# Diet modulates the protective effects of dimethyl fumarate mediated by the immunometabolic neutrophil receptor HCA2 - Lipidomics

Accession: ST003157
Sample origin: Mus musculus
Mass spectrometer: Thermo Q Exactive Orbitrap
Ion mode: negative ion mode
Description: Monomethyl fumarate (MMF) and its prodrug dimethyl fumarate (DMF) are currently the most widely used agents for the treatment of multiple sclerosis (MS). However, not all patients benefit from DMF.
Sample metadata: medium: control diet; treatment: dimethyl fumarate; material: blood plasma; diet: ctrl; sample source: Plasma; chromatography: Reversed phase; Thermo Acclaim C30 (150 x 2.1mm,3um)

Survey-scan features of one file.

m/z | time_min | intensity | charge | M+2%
655.1605 | 4.26 | 1.3e5 | 1 | 40
313.0788 | 4.26 | 5.6e4 | - | -
645.1311 | 4.26 | 5.4e4 | 1 | 73
497.3312 | 4.26 | 4.2e4 | - | -
396.2183 | 4.28 | 3.3e5 | 1 | -
605.2394 | 4.28 | 2.8e5 | 1 | 8
627.2212 | 4.28 | 1.4e5 | 1 | -
589.4481 | 4.28 | 1.2e5 | 1 | -
649.2036 | 4.28 | 1.2e5 | 1 | -
494.3273 | 4.28 | 8.6e4 | 1 | -
673.2273 | 4.28 | 5.6e4 | 1 | -
875.5325 | 4.28 | 5.5e4 | - | -
619.4589 | 4.28 | 4.6e4 | 1 | -
859.5383 | 4.31 | 1.8e5 | 1 | 17
492.3465 | 4.31 | 7.7e4 | 1 | -
552.3679 | 4.31 | 5.8e4 | 1 | -
299.2593 | 4.31 | 4.7e4 | - | -
873.5176 | 4.33 | 8.1e4 | 1 | -
522.3217 | 4.35 | 1.4e5 | 1 | -
1058.2922 | 4.35 | 6.2e4 | 1 | -
491.3231 | 4.35 | 6.0e4 | 1 | -
507.3484 | 4.35 | 5.1e4 | - | -
535.3489 | 4.35 | 4.3e4 | 1 | -
507.3154 | 4.35 | 3.8e4 | - | -
494.3624 | 4.39 | 5.7e5 | 1 | 5
554.3836 | 4.39 | 4.3e5 | 1 | 7
650.3667 | 4.39 | 3.1e5 | 1 | 7
481.2997 | 4.39 | 2.0e5 | 1 | 8
718.3544 | 4.39 | 1.9e5 | 1 | 9
463.2896 | 4.39 | 1.9e5 | 1 | -
297.2801 | 4.39 | 1.6e5 | 1 | -
786.3421 | 4.39 | 1.3e5 | - | -
854.3294 | 4.39 | 9.8e4 | 1 | -
922.3176 | 4.39 | 8.3e4 | 1 | -
990.3046 | 4.39 | 7.4e4 | - | -
532.3026 | 4.39 | 6.5e4 | - | -
622.3717 | 4.39 | 5.1e4 | - | -
1126.2787 | 4.39 | 4.3e4 | - | -
966.3442 | 4.39 | 3.8e4 | - | -
981.1320 | 4.41 | 1.8e5 | 1 | 34
998.1221 | 4.41 | 7.8e4 | 1 | 29
485.0695 | 4.41 | 5.9e4 | 1 | -
971.1029 | 4.41 | 5.8e4 | 1 | 63
626.4050 | 4.41 | 4.0e4 | 1 | -
1045.6744 | 4.43 | 8.8e4 | 1 | 14
524.3359 | 4.43 | 6.2e4 | 1 | -
520.3780 | 4.43 | 4.0e4 | - | -
727.1350 | 4.43 | 3.6e4 | 1 | -
466.3317 | 4.47 | 3.5e5 | 1 | 5
523.3440 | 4.47 | 4.3e4 | - | -
565.4489 | 4.47 | 3.7e4 | 1 | -
774.5012 | 4.47 | 3.4e4 | 1 | -
974.5667 | 4.47 | 3.4e4 | 1 | -
722.4642 | 4.50 | 1.0e5 | 1 | -
776.5173 | 4.53 | 1.3e5 | 1 | 15
511.3476 | 4.53 | 3.8e4 | 1 | -
501.3155 | 4.56 | 6.5e5 | 1 | 6
452.2797 | 4.58 | 4.8e4 | 1 | -
569.3035 | 4.58 | 4.6e4 | 1 | -
670.4481 | 4.58 | 4.5e4 | 1 | -
591.4649 | 4.61 | 3.5e5 | 1 | -
423.3282 | 4.61 | 1.4e5 | 1 | -
613.4471 | 4.61 | 1.0e5 | 1 | -
562.2836 | 4.63 | 3.6e4 | - | -
463.2901 | 4.67 | 2.8e5 | 1 | -
929.5822 | 4.67 | 1.2e5 | 1 | -
545.2934 | 4.67 | 7.1e4 | 1 | -
700.9137 | 4.67 | 3.9e4 | - | -
531.2776 | 4.67 | 3.5e4 | - | -
485.3387 | 4.67 | 3.4e4 | - | -
967.5742 | 4.70 | 2.5e5 | 1 | 46
1027.6637 | 4.70 | 2.1e5 | 1 | 24
994.5936 | 4.70 | 1.9e5 | 1 | 14
1165.6874 | 4.70 | 1.3e5 | 1 | 35
323.2209 | 4.70 | 1.0e5 | - | -
340.2115 | 4.70 | 7.6e4 | - | -
977.6033 | 4.70 | 7.4e4 | 1 | -
665.3575 | 4.70 | 6.3e4 | 1 | -
632.9257 | 4.70 | 5.3e4 | - | -
709.4338 | 4.70 | 5.3e4 | - | -
578.8704 | 4.70 | 5.2e4 | - | -
670.9032 | 4.70 | 4.4e4 | - | -
459.1964 | 4.70 | 4.0e4 | - | -
1095.6519 | 4.70 | 3.7e4 | 1 | -
457.0840 | 4.70 | 3.6e4 | - | -
520.9113 | 4.72 | 2.0e5 | 1 | -
293.1764 | 4.72 | 1.9e5 | 1 | -
361.1641 | 4.72 | 1.9e5 | 1 | -
588.8992 | 4.72 | 1.9e5 | 1 | -
656.8870 | 4.72 | 1.1e5 | 1 | -
355.1589 | 4.72 | 1.0e5 | - | -
931.5960 | 4.72 | 9.2e4 | 1 | -
534.9271 | 4.72 | 8.8e4 | - | -
378.1541 | 4.72 | 8.8e4 | 1 | -
602.9150 | 4.72 | 8.4e4 | - | -
452.9238 | 4.72 | 7.2e4 | - | -
255.2336 | 4.72 | 6.5e4 | - | -
564.9375 | 4.72 | 6.5e4 | - | -
615.9464 | 4.72 | 5.5e4 | - | -
871.5764 | 4.72 | 4.9e4 | - | -
